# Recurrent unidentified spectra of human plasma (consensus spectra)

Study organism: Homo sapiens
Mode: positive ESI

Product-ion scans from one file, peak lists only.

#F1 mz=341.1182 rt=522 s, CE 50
# top, 50-100%
341.1181; 62.9818; 273.1307
# high, 15-50%
151.0341; 301.1256; 107.0079; 165.0497; 239.0864; 131.0079; 209.0759

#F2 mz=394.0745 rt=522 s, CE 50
# top, 50-100%
143.0103
# high, 15-50%
218.0422; 98.0213; 85.0285; 134.0964; 121.0284; 236.0402; 73.0285
# mid, 4-15%
113.0234; 71.0127

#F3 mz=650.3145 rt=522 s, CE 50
# top, 50-100%
120.0806
# high, 15-50%
86.0963; 233.1647
# mid, 4-15%
133.0606; 115.0501; 102.0549; 173.0919; 169.0606; 76.0392; 84.0443

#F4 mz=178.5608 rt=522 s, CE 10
# top, 50-100%
167.0528; 176.0581
# high, 15-50%
165.0519; 137.9875; 144.0368; 156.0467
# mid, 4-15%
155.9747; 114.9716; 92.9860; 166.0450

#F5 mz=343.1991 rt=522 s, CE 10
# top, 50-100%
343.1988
# mid, 4-15%
243.1459
# low, 0-4%
320.8299; 327.2012; 301.1410; 282.9044; 319.9965; 338.8411; 314.9091; 302.1446

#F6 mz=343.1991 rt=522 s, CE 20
# top, 50-100%
243.1460; 343.1989
# high, 15-50%
202.1067
# mid, 4-15%
123.1158; 194.0791
# low, 0-4%
256.1539; 145.0486; 244.1491; 314.9089; 284.1854

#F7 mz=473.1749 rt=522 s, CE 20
# top, 50-100%
102.0551; 72.0810; 240.1343; 76.0395; 187.0713; 214.1187
# high, 15-50%
186.1238; 268.1291; 259.0923; 343.1612

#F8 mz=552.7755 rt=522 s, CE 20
# top, 50-100%
552.7750
# mid, 4-15%
487.2274; 437.6931; 487.7289
# low, 0-4%
473.2299; 438.1943; 543.7699; 544.2661; 374.1975; 231.1689

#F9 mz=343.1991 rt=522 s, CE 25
# top, 50-100%
243.1460; 202.1067
# high, 15-50%
343.1988; 123.1158
# mid, 4-15%
194.0791; 145.0486; 162.0752; 256.1538; 203.1102
# low, 0-4%
284.1851

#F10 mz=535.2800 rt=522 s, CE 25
# top, 50-100%
535.2800; 129.1025
# high, 15-50%
217.0821; 189.0872; 86.0968; 427.2423; 526.2467; 416.2140
# mid, 4-15%
84.0812; 169.0975

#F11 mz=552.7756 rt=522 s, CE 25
# top, 50-100%
552.7752; 437.6930
# high, 15-50%
487.2274; 438.1944; 423.6954; 72.0785
# mid, 4-15%
473.2300; 487.7287; 374.1977; 231.1688

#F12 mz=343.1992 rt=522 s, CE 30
# top, 50-100%
202.1067; 243.1460
# high, 15-50%
123.1158; 145.0486
# mid, 4-15%
194.0790; 162.0752; 203.1101; 324.2169; 81.0686; 228.1225

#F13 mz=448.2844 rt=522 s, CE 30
# top, 50-100%
154.0862; 354.2260; 172.0968; 375.7471; 290.6944; 171.1128
# high, 15-50%
354.7275; 376.2486; 281.6892; 291.1960

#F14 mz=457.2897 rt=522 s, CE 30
# top, 50-100%
172.0968; 154.0862; 171.1128; 363.2313
# high, 15-50%
269.1734; 278.1785; 384.7525; 354.2261; 363.7328
# mid, 4-15%
384.2604

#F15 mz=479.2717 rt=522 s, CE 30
# top, 50-100%
479.2714
# low, 0-4%
154.0860; 172.0966; 415.2481; 171.1126; 215.1389; 415.7500; 197.1284

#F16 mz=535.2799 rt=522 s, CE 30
# top, 50-100%
129.1025; 189.0872
# high, 15-50%
86.0968; 217.0821; 526.2504; 84.0811; 70.0655; 416.2141; 169.0974
# mid, 4-15%
102.0553

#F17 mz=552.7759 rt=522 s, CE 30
# top, 50-100%
437.6929; 423.6955; 72.0785
# high, 15-50%
110.0691; 201.1216; 424.1968; 438.1943; 552.7751; 473.2300; 231.1688

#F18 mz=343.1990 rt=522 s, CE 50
# top, 50-100%
202.1067; 145.0485
# high, 15-50%
81.0686; 123.1157; 84.0795; 100.1109; 194.0791; 102.0902; 99.0429
# mid, 4-15%
58.0638

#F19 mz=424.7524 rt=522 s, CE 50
# top, 50-100%
154.0862
# high, 15-50%
197.1284; 172.0967
# mid, 4-15%
196.1444; 171.1126; 153.1022; 110.0964; 155.0895; 118.0863
# low, 0-4%
246.1337

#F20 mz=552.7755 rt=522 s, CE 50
# top, 50-100%
110.0690
# high, 15-50%
72.0784; 201.1216
# mid, 4-15%
86.0941; 249.0965; 335.1449; 221.1016; 266.1233; 155.0907; 252.1075

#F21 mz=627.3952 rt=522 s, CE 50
# top, 50-100%
154.0862
# high, 15-50%
171.1128; 172.0967; 196.1445
# mid, 4-15%
197.1286; 153.1023; 214.1551; 155.0895; 367.2351; 366.2501

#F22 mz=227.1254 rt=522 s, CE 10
# top, 50-100%
227.1256
# high, 15-50%
163.0027; 162.0073
# mid, 4-15%
186.9562; 143.9968; 144.9921; 90.9767; 203.9029; 195.0876
# low, 0-4%
158.9640

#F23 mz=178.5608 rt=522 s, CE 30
# top, 50-100%
127.0341; 92.9858; 56.9647
# high, 15-50%
144.0369; 110.9965; 74.9753; 153.0421; 116.0279
# mid, 4-15%
114.9715; 149.0822

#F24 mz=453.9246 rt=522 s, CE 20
# top, 50-100%
173.1270
# high, 15-50%
201.1221
# mid, 4-15%
413.2664; 106.0480; 60.0425; 174.1304; 86.0945; 282.9045; 447.9212; 129.1005

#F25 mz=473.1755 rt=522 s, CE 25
# top, 50-100%
72.0811; 102.0551; 240.1345; 76.0395
# high, 15-50%
187.0714; 186.1238; 214.1187; 84.0447; 244.0929; 343.1614

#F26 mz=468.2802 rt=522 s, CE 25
# top, 50-100%
468.2806
# high, 15-50%
172.0967; 374.2220
# mid, 4-15%
154.0862; 459.7683; 374.7234; 215.1392; 459.2745; 171.1126; 419.9273

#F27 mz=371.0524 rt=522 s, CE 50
# top, 50-100%
194.0797
# high, 15-50%
193.0719; 109.0634; 114.9714
# mid, 4-15%
82.0525; 121.0283; 55.0416; 155.0688; 55.9344; 137.0583

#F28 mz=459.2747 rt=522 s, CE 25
# top, 50-100%
459.2753
# low, 0-4%
172.0967; 154.0859; 214.1547; 171.1123; 428.7482; 215.1385; 385.7565

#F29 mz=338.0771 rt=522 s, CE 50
# top, 50-100%
84.9592
# high, 15-50%
102.9698; 120.9804; 56.9643
# mid, 4-15%
134.0960
# low, 0-4%
138.9909; 135.0074; 267.0171; 163.0385; 225.8902

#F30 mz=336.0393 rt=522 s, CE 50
# top, 50-100%
267.0174
# mid, 4-15%
193.0720; 56.9647; 285.0281; 154.0611; 269.0332; 195.0876; 84.9596; 251.0225; 268.0208

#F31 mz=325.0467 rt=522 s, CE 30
# top, 50-100%
194.0797
# mid, 4-15%
88.9525; 302.9940; 266.0099
# low, 0-4%
195.0833; 84.9596; 106.9631; 193.0718; 284.0204; 284.9837

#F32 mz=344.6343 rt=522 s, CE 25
# top, 50-100%
120.0808; 316.1234
# high, 15-50%
116.0707; 320.9803; 133.0858; 89.0598; 338.9908; 271.0997; 201.1232; 194.0797

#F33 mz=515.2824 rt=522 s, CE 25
# top, 50-100%
515.2822
# high, 15-50%
246.1562
# mid, 4-15%
353.1276; 444.2457; 344.1568
# low, 0-4%
335.1165; 255.1088; 247.1595; 497.2714; 475.2377

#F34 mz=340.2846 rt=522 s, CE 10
# top, 50-100%
340.2845
# low, 0-4%
276.9543

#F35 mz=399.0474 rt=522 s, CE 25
# top, 50-100%
194.0798
# mid, 4-15%
195.0831; 371.0522
# low, 0-4%
176.9719; 204.9668; 353.8059; 312.0152; 194.9826; 294.0046; 184.0732

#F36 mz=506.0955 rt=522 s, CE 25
# top, 50-100%
194.0799
# high, 15-50%
312.0152
# mid, 4-15%
330.0258; 195.0831
# low, 0-4%
313.0183; 294.0046; 268.0255

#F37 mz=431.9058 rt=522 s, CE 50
# top, 50-100%
225.0981; 86.0965; 84.0445; 154.0863; 296.1352
# high, 15-50%
110.0713; 70.0652; 197.1283; 87.0552; 101.0709

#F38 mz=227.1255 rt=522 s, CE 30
# top, 50-100%
84.9596; 227.1257
# high, 15-50%
102.9701; 163.0026; 135.0075; 195.0876; 120.9807; 119.9751; 90.9764; 166.0448

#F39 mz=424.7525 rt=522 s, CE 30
# top, 50-100%
154.0862; 172.0968; 246.1334
# high, 15-50%
171.1128; 306.1916; 352.2153; 315.1966; 342.2025; 243.1618; 221.1384

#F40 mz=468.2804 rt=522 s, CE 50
# top, 50-100%
154.0863
# high, 15-50%
172.0969
# mid, 4-15%
171.1128; 197.1285; 153.1022; 155.0897; 196.1445
# low, 0-4%
82.0651; 110.0600; 110.0965

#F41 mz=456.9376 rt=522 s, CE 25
# top, 50-100%
313.0229; 254.8885; 295.0124; 384.9528; 280.8678; 194.0799; 236.8779
# high, 15-50%
267.0175; 285.0281; 456.9374

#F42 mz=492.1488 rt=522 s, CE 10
# top, 50-100%
492.1486
# mid, 4-15%
492.4771; 491.6570
# low, 0-4%
491.2074; 491.7651

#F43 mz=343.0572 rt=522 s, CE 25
# top, 50-100%
194.0798
# high, 15-50%
343.0574; 325.0468; 284.0203
# mid, 4-15%
310.8462; 307.0363; 195.0834; 166.9876; 266.0097
# low, 0-4%
301.0467

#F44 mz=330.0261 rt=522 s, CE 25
# top, 50-100%
194.0798
# mid, 4-15%
237.9083; 265.9031; 195.0836
# low, 0-4%
255.9188; 266.0096; 220.9057; 248.9005; 266.8734; 219.8975

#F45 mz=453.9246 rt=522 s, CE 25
# top, 50-100%
173.1270
# high, 15-50%
201.1221; 129.1006; 86.0947
# mid, 4-15%
60.0425; 106.0481; 174.1305; 413.2653; 386.2395; 72.0789

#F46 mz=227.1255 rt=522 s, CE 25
# top, 50-100%
227.1258
# high, 15-50%
84.9596; 163.0027; 162.0074; 166.0449; 90.9766
# mid, 4-15%
195.0877; 102.9702; 144.9921; 119.9751

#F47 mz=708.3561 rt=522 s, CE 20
# top, 50-100%
708.3556
# high, 15-50%
246.1816
# mid, 4-15%
316.1139; 463.1822; 129.1025; 276.1710; 393.2491; 522.2923; 435.1870
# low, 0-4%
591.2769

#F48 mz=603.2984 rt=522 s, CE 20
# top, 50-100%
214.1187; 343.1612; 472.2036
# high, 15-50%
390.1871; 372.1765; 132.1021; 186.1239; 259.0926; 603.2983
# mid, 4-15%
243.1339

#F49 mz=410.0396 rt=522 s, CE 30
# top, 50-100%
270.0283; 252.0177
# mid, 4-15%
234.0070; 294.0283; 271.0318; 280.0126; 253.0211; 226.0383
# low, 0-4%
312.0389; 308.0076

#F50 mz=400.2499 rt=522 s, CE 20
# top, 50-100%
400.2496; 391.2446
# high, 15-50%
306.1913; 172.0968; 245.1495; 369.7231; 391.7464; 355.1176; 171.1130; 154.0862

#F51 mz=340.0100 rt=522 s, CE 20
# top, 50-100%
194.0798
# low, 0-4%
195.0831; 163.0027; 276.9543; 85.0284; 297.0508; 298.0542; 163.0390; 144.9921; 161.0595

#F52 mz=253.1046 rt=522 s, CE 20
# top, 50-100%
179.0677; 253.1049
# high, 15-50%
136.0079; 208.0967
# mid, 4-15%
136.0753; 117.9973; 104.1067; 125.0206; 189.0068; 210.9504

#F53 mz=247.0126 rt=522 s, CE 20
# top, 50-100%
121.0282; 201.0070
# high, 15-50%
189.0068; 177.0068; 219.0174; 182.9964; 163.0025; 173.0118; 176.9717; 228.1232

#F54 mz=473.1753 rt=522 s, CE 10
# top, 50-100%
76.0395; 268.1292
# high, 15-50%
240.1344; 102.0551; 205.0820; 214.1188; 187.0716; 432.0210; 259.0926; 116.0706

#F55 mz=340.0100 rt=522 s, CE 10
# top, 50-100%
194.0797
# mid, 4-15%
340.0101; 195.0833
# low, 0-4%
163.0026; 276.9543; 294.9647; 163.0389; 298.0543; 297.0510; 316.8871

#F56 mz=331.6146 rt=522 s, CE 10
# top, 50-100%
320.1063
# high, 15-50%
311.1010
# mid, 4-15%
291.0058; 325.9859; 307.9756; 308.0077
# low, 0-4%
321.1082; 313.2736; 309.0131; 308.8988

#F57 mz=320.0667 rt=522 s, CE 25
# top, 50-100%
84.9596; 297.0506
# high, 15-50%
102.9701; 315.0612; 120.9807
# mid, 4-15%
279.0400
# low, 0-4%
298.0541; 138.9913; 269.0558; 320.0667

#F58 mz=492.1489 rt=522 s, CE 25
# top, 50-100%
492.1487; 72.0810; 359.0891
# high, 15-50%
240.1343; 301.0742; 268.1291
# mid, 4-15%
70.0289; 483.1430; 390.1115; 337.1506

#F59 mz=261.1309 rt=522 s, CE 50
# top, 50-100%
56.9649; 84.9598
# high, 15-50%
165.9235; 261.1308; 129.9024; 102.9703; 147.9130; 91.0543; 55.9345
# mid, 4-15%
111.8919

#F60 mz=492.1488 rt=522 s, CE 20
# top, 50-100%
492.1486
# mid, 4-15%
359.0891; 240.1343; 72.0809; 483.1432; 268.1292; 383.1563
# low, 0-4%
301.0742; 455.1337; 266.9586

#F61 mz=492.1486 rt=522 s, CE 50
# top, 50-100%
72.0809
# high, 15-50%
84.0445; 102.0550; 70.0289
# mid, 4-15%
129.1023; 88.0394; 283.0237; 255.0288; 383.0510; 87.0554

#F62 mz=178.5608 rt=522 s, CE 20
# top, 50-100%
144.0369; 92.9860; 135.0316; 74.9754; 56.9648
# high, 15-50%
127.0341; 110.9966; 156.0468; 118.0288; 167.0530

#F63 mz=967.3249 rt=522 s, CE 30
# top, 50-100%
585.1762; 470.1493
# high, 15-50%
700.2030
# mid, 4-15%
586.1794; 520.1645; 967.3242; 405.1381; 654.1972; 634.2080; 453.1223

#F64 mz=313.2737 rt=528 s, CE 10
# top, 50-100%
313.2736
# low, 0-4%
248.9005; 283.1750; 230.8898; 295.2267

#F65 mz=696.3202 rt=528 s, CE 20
# top, 50-100%
466.2285
# high, 15-50%
696.3193
# mid, 4-15%
467.2316; 438.2335; 231.0957; 310.1381; 367.1598; 448.2179
# low, 0-4%
155.0794; 330.1646

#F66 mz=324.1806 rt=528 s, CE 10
# top, 50-100%
324.1803
# low, 0-4%
282.9051; 265.0225; 300.9157

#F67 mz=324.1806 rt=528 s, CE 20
# top, 50-100%
324.1805
# low, 0-4%
128.1071; 62.9819; 100.0758

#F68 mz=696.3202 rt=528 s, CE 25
# top, 50-100%
466.2284
# high, 15-50%
438.2334; 367.1596; 310.1380
# mid, 4-15%
231.0955; 155.0792; 467.2313; 448.2178; 127.0842; 70.0625

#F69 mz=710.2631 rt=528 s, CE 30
# top, 50-100%
230.0771
# high, 15-50%
166.0863; 359.1196; 342.0930; 120.0808; 213.0505; 88.0394; 102.0550; 223.1077; 241.0818

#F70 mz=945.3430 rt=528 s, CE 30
# top, 50-100%
72.0810; 240.1342; 345.1039; 244.0928; 185.0556; 231.0611
# high, 15-50%
70.0289; 226.0822; 268.1291; 337.1505

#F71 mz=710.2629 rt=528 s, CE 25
# top, 50-100%
230.0771; 359.1196
# high, 15-50%
166.0863; 342.0930; 259.0925; 223.1078; 120.0809; 241.0818; 213.0507; 471.1350

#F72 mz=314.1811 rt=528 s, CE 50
# top, 50-100%
103.0384; 89.0592; 84.9592; 87.0435
# high, 15-50%
56.9642; 59.0485; 176.9381; 102.9698; 91.0536
# mid, 4-15%
57.0693

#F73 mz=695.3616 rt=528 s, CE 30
# top, 50-100%
274.1027; 256.0921; 405.1433; 175.1182
# high, 15-50%
504.2118; 695.3615; 145.0599; 127.0493; 102.0541; 329.1447

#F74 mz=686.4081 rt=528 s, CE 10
# top, 50-100%
686.4076

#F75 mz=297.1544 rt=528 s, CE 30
# top, 50-100%
103.0389; 89.0597; 232.9280; 250.9387
# high, 15-50%
87.0440; 84.9597; 204.9332; 222.9439; 214.9176; 133.0859

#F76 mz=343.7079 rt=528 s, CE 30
# top, 50-100%
70.0653
# high, 15-50%
86.0966
# mid, 4-15%
229.1548; 335.2078; 327.1664; 129.1024; 132.1021; 240.1344; 84.0810; 337.1871

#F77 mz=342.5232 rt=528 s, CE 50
# top, 50-100%
154.0862
# high, 15-50%
283.2630
# mid, 4-15%
153.1022; 172.0968; 197.1287; 171.1128; 82.0652; 196.1443; 110.0601; 155.0894

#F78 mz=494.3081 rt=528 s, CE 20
# top, 50-100%
494.3080
# high, 15-50%
485.3028; 172.0969; 400.2498
# mid, 4-15%
485.8043; 171.1128; 342.2023; 421.7711; 463.7815; 400.7513

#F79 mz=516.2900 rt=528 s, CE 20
# top, 50-100%
516.2899
# low, 0-4%
172.0963

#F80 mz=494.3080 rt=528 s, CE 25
# top, 50-100%
172.0967; 171.1127; 400.2497; 494.3079; 485.3026
# high, 15-50%
154.0862; 342.2022; 421.7708; 400.7511; 485.8041

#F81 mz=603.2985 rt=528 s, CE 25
# top, 50-100%
214.1188; 186.1239; 132.1022
# high, 15-50%
343.1612; 259.0926; 372.1766; 241.0819; 472.2038
# mid, 4-15%
390.1872; 102.0553

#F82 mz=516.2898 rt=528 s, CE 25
# top, 50-100%
516.2895
# low, 0-4%
172.0969; 154.0858; 171.1126

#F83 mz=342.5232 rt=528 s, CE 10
# top, 50-100%
294.1655; 336.8538
# high, 15-50%
319.0010; 282.9042; 300.8782; 215.1388; 301.1412; 172.0964; 300.9905
# mid, 4-15%
322.1719

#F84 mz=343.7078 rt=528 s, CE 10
# top, 50-100%
334.7024; 343.7077
# high, 15-50%
229.1547; 86.0966; 335.2040; 311.6997; 132.1020; 325.6971; 255.1577; 269.1552

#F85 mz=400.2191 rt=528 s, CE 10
# top, 50-100%
286.1635; 400.2196
# high, 15-50%
229.1182
# mid, 4-15%
201.1231
# low, 0-4%
86.0961; 230.1220; 287.1667

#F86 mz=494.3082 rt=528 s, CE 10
# top, 50-100%
494.3080
# low, 0-4%
485.3031; 485.8045

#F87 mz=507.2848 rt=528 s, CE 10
# top, 50-100%
507.2845
# low, 0-4%
506.4927

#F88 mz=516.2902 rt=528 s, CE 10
# top, 50-100%
516.2897
# low, 0-4%
515.3238; 515.6532; 515.2795; 515.9892; 515.7787; 515.8220

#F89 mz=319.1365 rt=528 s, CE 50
# top, 50-100%
261.1304; 84.9585
# high, 15-50%
56.9635; 319.1359; 102.9692
# mid, 4-15%
176.9376; 120.9799; 226.8931; 113.8686; 175.9072

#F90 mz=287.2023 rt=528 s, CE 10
# top, 50-100%
287.2018; 241.0020
# high, 15-50%
264.0178; 187.1441; 246.0072; 247.0124; 222.9914; 265.0230; 215.1391; 132.1020

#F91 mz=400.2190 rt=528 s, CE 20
# top, 50-100%
286.1634
# high, 15-50%
229.1182; 201.1232; 86.0963
# mid, 4-15%
183.1126; 383.3307; 381.3157
# low, 0-4%
70.0648; 343.6781; 157.1333

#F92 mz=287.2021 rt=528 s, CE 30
# top, 50-100%
129.1023; 241.0020; 74.0602
# high, 15-50%
86.0966; 222.9914; 84.0809; 84.0446; 187.1442; 197.0121; 56.9650

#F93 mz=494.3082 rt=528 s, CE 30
# top, 50-100%
172.0968; 154.0862; 171.1128
# high, 15-50%
342.2023; 400.2498; 215.1390; 336.7179; 421.7711; 385.2441; 367.2338

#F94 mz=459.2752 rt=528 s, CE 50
# top, 50-100%
154.0862
# high, 15-50%
153.1022; 172.0968; 214.1549; 196.1443; 171.1127
# mid, 4-15%
197.1284; 155.0896
# low, 0-4%
110.0964; 126.0912

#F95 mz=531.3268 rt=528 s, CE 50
# top, 50-100%
154.0862
# high, 15-50%
171.1128; 197.1285
# mid, 4-15%
196.1445; 172.0968; 215.1390; 153.1021; 155.0895; 367.2334; 214.1553

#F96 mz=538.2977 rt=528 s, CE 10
# top, 50-100%
538.2978
# low, 0-4%
532.9581; 532.2938

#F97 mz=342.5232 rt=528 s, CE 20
# top, 50-100%
294.1653; 154.0862
# high, 15-50%
279.8178; 215.1389; 172.0968; 322.1722; 280.1520; 336.8541
# mid, 4-15%
294.8336; 197.1284

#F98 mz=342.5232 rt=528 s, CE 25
# top, 50-100%
154.0862; 294.1653
# high, 15-50%
279.8179; 172.0969; 215.1390; 280.1522; 197.1284
# mid, 4-15%
283.2630; 171.1129; 273.8145

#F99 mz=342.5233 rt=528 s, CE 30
# top, 50-100%
154.0863
# high, 15-50%
294.1653; 172.0968; 283.2631
# mid, 4-15%
197.1286; 279.8180; 171.1130; 118.0863; 215.1388; 155.0895

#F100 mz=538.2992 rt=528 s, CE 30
# top, 50-100%
532.6255; 532.9584; 129.1006; 445.7213; 532.2949
# high, 15-50%
70.0634; 226.1538; 533.2925; 481.2761; 446.2226

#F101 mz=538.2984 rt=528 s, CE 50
# top, 50-100%
129.1006; 70.0634
# high, 15-50%
84.0790; 84.0427
# mid, 4-15%
255.1439; 226.1536; 168.0753; 199.1065; 120.0792; 227.1014

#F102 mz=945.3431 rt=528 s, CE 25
# top, 50-100%
244.0926; 345.1038; 474.1464
# high, 15-50%
373.1351; 741.2682; 240.1341; 268.1289; 498.1819; 185.0555; 231.0610

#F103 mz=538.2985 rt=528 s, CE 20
# top, 50-100%
538.2980
# high, 15-50%
532.6253; 532.9582; 532.2944
# mid, 4-15%
533.2913
# low, 0-4%
445.7218; 446.2224; 533.6257

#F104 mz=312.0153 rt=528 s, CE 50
# top, 50-100%
193.0720; 109.0635; 194.0799; 84.9597; 55.0417
# high, 15-50%
82.0526; 192.9107; 56.9648; 165.0770; 137.0582

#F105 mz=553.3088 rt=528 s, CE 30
# top, 50-100%
553.3085
# mid, 4-15%
172.0967; 154.0863
# low, 0-4%
171.1127; 215.1390; 342.2025

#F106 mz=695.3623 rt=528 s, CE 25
# top, 50-100%
695.3603; 274.1034; 405.1436; 504.2122; 175.1189
# high, 15-50%
256.0928; 531.2878; 486.2014; 476.2166
# mid, 4-15%
603.2804

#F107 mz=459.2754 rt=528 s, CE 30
# top, 50-100%
459.2752
# mid, 4-15%
214.1550; 154.0862; 172.0969
# low, 0-4%
373.7301; 428.7486; 450.2686; 352.7013; 197.1280; 215.1388

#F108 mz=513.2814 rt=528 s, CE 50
# top, 50-100%
154.0862
# high, 15-50%
197.1284
# mid, 4-15%
172.0967; 171.1128; 155.0895; 215.1390; 153.1021; 196.1445; 397.1749; 110.0964

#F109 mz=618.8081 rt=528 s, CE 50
# top, 50-100%
70.0650; 129.1020; 84.0805
# high, 15-50%
84.0442; 86.0962; 203.1022; 102.0547; 60.0442; 106.0496; 240.1338

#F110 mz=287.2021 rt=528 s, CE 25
# top, 50-100%
129.1023; 241.0019; 74.0602
# high, 15-50%
222.9914; 187.1441; 86.0966; 84.0446; 242.1863; 84.0809
# mid, 4-15%
56.0497

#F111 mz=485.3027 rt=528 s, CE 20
# top, 50-100%
485.3030
# high, 15-50%
476.2971; 172.0968; 391.2448
# mid, 4-15%
171.1128; 476.7987; 454.7757; 412.7664; 391.7455; 154.0858

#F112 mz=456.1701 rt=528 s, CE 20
# top, 50-100%
283.1222
# high, 15-50%
124.0870; 456.1702
# mid, 4-15%
110.0713; 265.1118; 284.1259; 123.0792; 282.1143
# low, 0-4%
294.0286; 240.0240

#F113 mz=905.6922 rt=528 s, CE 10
# top, 50-100%
292.0996; 274.0891
# high, 15-50%
864.5369; 864.3958; 864.6789; 864.8220; 204.0833; 864.2491
# mid, 4-15%
905.6934; 454.1535

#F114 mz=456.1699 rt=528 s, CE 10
# top, 50-100%
456.1695
# high, 15-50%
283.1222
# mid, 4-15%
410.0391
# low, 0-4%
415.2368; 428.8930; 414.9844; 265.1114; 416.0559; 284.1252

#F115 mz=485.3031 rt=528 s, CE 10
# top, 50-100%
485.3028
# low, 0-4%
476.2975

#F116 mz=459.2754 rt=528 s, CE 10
# top, 50-100%
459.2753
# mid, 4-15%
458.2969
# low, 0-4%
459.2459; 458.7930; 458.7633

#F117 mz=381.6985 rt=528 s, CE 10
# top, 50-100%
381.6981
# mid, 4-15%
359.7043; 317.9955; 358.0444; 334.9972
# low, 0-4%
340.8647; 340.2161; 358.9558; 340.0101; 340.0335

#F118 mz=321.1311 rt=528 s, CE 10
# top, 50-100%
321.1310
# low, 0-4%
303.2315; 299.0915
